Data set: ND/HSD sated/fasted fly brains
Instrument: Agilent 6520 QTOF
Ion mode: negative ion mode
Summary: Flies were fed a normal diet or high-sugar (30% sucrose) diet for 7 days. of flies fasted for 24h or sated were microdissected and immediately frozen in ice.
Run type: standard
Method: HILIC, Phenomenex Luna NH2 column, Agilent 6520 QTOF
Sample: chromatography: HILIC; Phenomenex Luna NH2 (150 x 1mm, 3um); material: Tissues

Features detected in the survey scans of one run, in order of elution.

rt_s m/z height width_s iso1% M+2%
1013 186.974 8.5e2 14 - -
1013 257.922 7.5e2 9 - -
1014 274.880 1.8e3 55 - -
1014 171.138 8.6e2 64 - -
1014 209.935 7.6e2 45 - -
1014 354.857 6.1e2 23 - -
1016 371.868 9.5e2 47 - -
1017 194.903 8.1e2 31 - -
1017 380.901 6.5e2 13 - -
1018 289.910 9.9e2 15 - -
1018 98.952 6.1e2 49 - -
1020 152.932 6.1e2 36 - -
1021 272.880 8.3e2 46 - -
1024 456.833 8.5e2 24 - -
1025 706.995 6.6e2 20 - -
1026 270.888 1.2e3 18 - -
1026 337.896 1.2e3 15 - -
1026 285.100 6.7e2 27 - -
1027 372.865 7.8e2 20 - -
1027 259.919 7.8e2 10 - -
1028 248.973 1.3e3 26 - -
1028 414.873 1.1e3 13 - -
1028 338.899 1.0e3 14 - -
1028 212.918 9.4e2 7 - -
1029 255.234 1.5e3 20 - -
1030 259.924 6.7e2 10 - -
1031 176.048 6.4e2 7 - -
1032 143.107 7.4e2 10 - -
1033 270.883 1.4e3 7 - -
1034 430.836 8.8e2 31 - -
1035 353.859 6.8e2 15 - -
1036 414.867 1.1e3 7 39 -
1036 176.929 6.3e2 10 - -
1038 257.926 9.0e2 32 - -
1040 192.903 1.2e3 20 - -
1044 365.887 1.0e3 34 - -
1045 318.887 7.2e2 16 - -
1045 217.004 6.8e2 24 - -
1046 294.890 1.6e3 59 - -
1047 194.934 1.3e3 7 - -
1047 114.926 9.5e2 32 - -
1048 416.874 6.6e2 39 - -
1049 366.887 1.8e3 77 - -
1049 212.917 7.7e2 14 - -
1049 967.999 7.4e2 49 - -
1050 270.884 1.4e3 44 - -
1050 283.267 7.9e2 25 - -
1051 365.892 9.2e2 10 - -
1051 143.107 7.6e2 21 - -
1052 174.058 6.4e2 45 - -
1053 311.904 1.3e3 59 - -
1053 535.808 1.1e3 21 - -
1054 289.909 9.6e2 101 - -
1055 255.233 1.3e3 24 - -
1055 171.140 6.3e2 34 - -
1056 192.902 1.3e3 12 - -
1056 209.934 8.6e2 30 - -
1056 552.817 7.5e2 23 - -
1057 194.938 1.4e3 5 - -
1057 138.941 1.1e3 17 - -
1057 208.068 9.6e2 16 - -
1058 196.904 1.6e3 76 - -
1059 150.937 1.2e3 25 - -
1059 137.937 8.1e2 16 - -
1060 143.110 9.5e2 11 - -
1060 198.956 6.5e2 25 - -
1061 294.891 1.6e3 34 - -
1061 430.831 1.3e3 16 - -
1061 290.906 6.9e2 49 - -
1062 165.021 7.6e2 32 - -
1062 173.077 6.8e2 57 - -
1062 194.904 6.6e2 8 - -
1063 152.932 1.1e3 6 - -
1063 535.813 1.0e3 9 - -
1063 314.910 7.4e2 4 - -
1064 192.904 1.2e3 30 - -
1064 215.915 6.7e2 6 - -
1065 255.235 1.1e3 9 - -
1066 490.800 1.0e3 13 - -
1068 174.060 7.3e2 12 - -
1068 235.922 6.9e2 9 - -
1069 330.913 6.2e2 16 - -
1071 194.938 1.3e3 22 - -
1071 114.925 7.5e2 6 - -
1073 176.931 7.1e2 25 - -
1075 967.996 6.2e2 26 - -
1078 272.880 6.8e2 13 - -
1078 290.909 6.7e2 26 - -
1080 500.843 1.1e3 10 - -
1080 114.928 8.2e2 25 - -
1081 157.127 8.9e2 9 - -
1081 365.887 8.0e2 28 - -
1083 330.910 7.1e2 12 - -
1085 257.925 1.3e3 40 - -
1087 198.956 7.1e2 9 - -
1089 194.935 1.3e3 12 - -
1091 330.918 7.3e2 11 - -
1092 259.922 1.0e3 67 - -
1092 186.974 9.2e2 56 - -
1092 272.883 6.8e2 9 - -
1092 59.015 6.5e2 24 - -
1093 596.788 7.0e2 8 - -
1094 413.877 7.7e2 30 - -
1095 691.977 1.3e3 16 - -
1095 807.990 1.0e3 10 - -
1095 968.007 6.9e2 13 - -
1095 794.010 6.3e2 14 - -
1097 294.887 1.4e3 9 - -
1098 254.907 6.4e2 40 - -
1099 138.937 8.7e2 39 - -
1100 283.262 8.0e2 15 - -
1100 176.930 6.7e2 38 - -
1101 656.791 9.4e2 39 - -
1102 413.824 1.1e3 23 - -
1102 372.866 8.8e2 36 - -
1102 285.048 6.5e2 11 - -
1103 209.935 1.0e3 8 - -
1104 257.924 1.3e3 28 - -
1104 354.856 9.1e2 35 - -
1105 198.953 9.4e2 22 - -
1105 152.931 9.0e2 21 - -
1105 143.105 8.4e2 4 - -
1106 248.974 1.8e3 22 - -
1106 208.068 9.4e2 30 - -
1106 283.265 7.0e2 6 - -
1107 156.948 1.6e3 15 - -
1107 353.857 8.4e2 71 - -
1107 270.936 7.4e2 21 - -
1107 416.868 6.7e2 10 - -
1108 257.926 1.4e3 28 - -
1108 255.234 1.3e3 32 - -
1108 150.937 1.2e3 14 - -
1108 141.017 8.7e2 17 - -
1108 554.817 6.9e2 31 - -
1108 211.929 6.3e2 8 - -
1109 430.834 1.5e3 59 - -
1110 550.768 7.9e2 48 - -
1111 630.797 6.7e2 23 - -
1112 253.015 6.2e2 14 - -
1113 311.904 1.4e3 32 - -
1113 455.838 8.5e2 34 - -
1114 176.045 9.7e2 34 - -
1114 314.908 8.5e2 13 - -
1114 630.790 6.5e2 34 - -
1117 514.029 1.8e3 5 - -
1117 532.034 6.4e2 7 - -
1118 260.919 1.0e3 43 - -
1118 358.073 9.6e2 8 - -
1118 96.970 6.7e2 10 - -
1118 592.003 6.4e2 7 - -
1119 194.939 1.6e3 11 - -
1119 553.818 1.1e3 33 - -
1119 318.888 1.0e3 55 - -
1119 672.752 7.6e2 29 - -
1120 594.776 1.8e3 44 61 -
1120 612.786 1.3e3 38 49 47
1120 595.789 8.9e2 13 - -
1120 554.814 8.7e2 18 - -
1120 176.047 8.0e2 13 - -
1120 708.772 6.1e2 28 - -
1121 517.851 1.7e3 31 - -
1121 314.903 7.0e2 16 - -
1122 533.812 1.6e3 45 - -
1122 372.868 9.0e2 13 - -
1122 330.920 8.3e2 11 - -
1122 499.845 8.0e2 18 - -
1122 639.785 6.9e2 13 - -
1122 431.835 6.6e2 54 - -
1123 579.816 1.6e3 15 - -
1123 657.790 1.0e3 15 65 -
1123 502.992 1.0e3 8 - -
1123 333.023 9.7e2 7 - -
1123 273.074 8.3e2 10 - -
1123 622.823 6.9e2 45 - -
1123 759.768 6.5e2 10 - -
1123 621.823 6.5e2 10 - -
1123 735.772 6.4e2 16 - -
1124 577.821 1.7e3 15 - -
1124 313.054 1.4e3 9 - -
1124 502.997 9.1e2 10 - -
1124 760.767 9.0e2 14 - -
1124 380.905 8.6e2 40 - -
1124 250.997 8.6e2 9 - -
1124 366.984 8.3e2 11 - -
1124 285.045 7.8e2 6 - -
1124 637.787 7.0e2 23 - -
1124 354.862 6.8e2 12 - -
1125 500.840 1.9e3 28 53 -
1125 294.890 1.8e3 42 - -
1125 312.903 1.8e3 14 24 -
1125 490.801 1.3e3 37 - -
1125 318.889 1.1e3 7 - -
1125 311.017 1.0e3 9 - -
1125 413.875 1.0e3 7 - -
1125 159.114 8.5e2 9 - -
1125 682.790 7.6e2 17 62 -
1125 551.819 6.6e2 11 - -
1125 700.797 6.1e2 15 66 -
1126 457.832 1.8e3 41 - -
1126 638.784 1.6e3 19 - -
